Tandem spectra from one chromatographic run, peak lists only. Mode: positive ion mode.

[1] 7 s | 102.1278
# m/z интенсивность
60.0449 33
60.0814 21
102.1249 100

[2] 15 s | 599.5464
# m/z интенсивность
73.0269 26
89.0574 63
124.0745 22
133.0800 100
177.1038 83
199.1152 23
221.1266 41
265.1542 23
503.2884 19
597.8530 21

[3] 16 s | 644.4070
# m/z интенсивность
73.0303 21
89.0615 54
124.0815 22
133.0856 100
146.0928 18
177.1120 85
221.1365 43
265.1639 25
642.6763 21
644.4074 41

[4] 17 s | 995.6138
# m/z интенсивность
89.0596 10
133.0860 20
177.1124 18
221.1387 12
784.4920 5
960.5892 6
993.1762 5
993.3326 7
993.4681 12
995.6122 100

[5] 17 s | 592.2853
# m/z интенсивность
73.0263 26
89.0565 65
124.0744 20
133.0797 100
146.0870 16
177.1039 78
199.1175 18
221.1288 39
265.1528 18
592.2878 31

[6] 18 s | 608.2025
# m/z интенсивность
73.0310 23
89.0604 58
133.0857 100
177.1116 73
221.1375 36
265.1645 31
606.4737 22
606.5609 28
606.6585 22
608.2048 62

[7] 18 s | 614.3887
# m/z интенсивность
73.0298 21
89.0611 64
124.0808 22
133.0865 100
177.1120 83
221.1392 47
397.2428 23
612.7225 24
612.7974 24
614.3864 49

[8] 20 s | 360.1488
# m/z интенсивность
69.0324 14
85.0258 45
97.0247 18
127.0335 95
145.0433 100
163.0532 73
180.0788 14
289.0806 21
325.1002 51
343.1112 17

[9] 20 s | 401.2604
# m/z интенсивность
89.0613 33
133.0853 40
155.0988 8
177.1122 26
199.1254 11
221.1384 17
265.1664 8
384.2355 88
392.7478 100
401.2636 77

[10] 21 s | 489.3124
# m/z интенсивность
89.0601 15
112.8942 18
133.0860 25
136.9385 8
177.1134 12
221.1358 12
292.8745 24
472.2928 26
480.7997 72
489.3129 100

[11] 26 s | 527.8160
# m/z интенсивность
89.0613 7
133.0857 11
177.1111 8
321.1255 9
365.1549 12
409.1833 14
453.2110 14
497.2344 26
519.3038 48
527.8178 100

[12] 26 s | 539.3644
# m/z интенсивность
89.0612 11
133.0857 18
177.1121 13
327.2013 7
441.1874 8
459.2774 6
503.3020 7
522.3419 10
530.8527 58
539.3653 100

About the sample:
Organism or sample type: Rattus norvegicus
Sample: treatment: 10 minutes exercise; method: positive mode; strain: low capacity runner (LCR); material: isolated skeletal muscle mitochondria (gastrocnemius)
Dataset: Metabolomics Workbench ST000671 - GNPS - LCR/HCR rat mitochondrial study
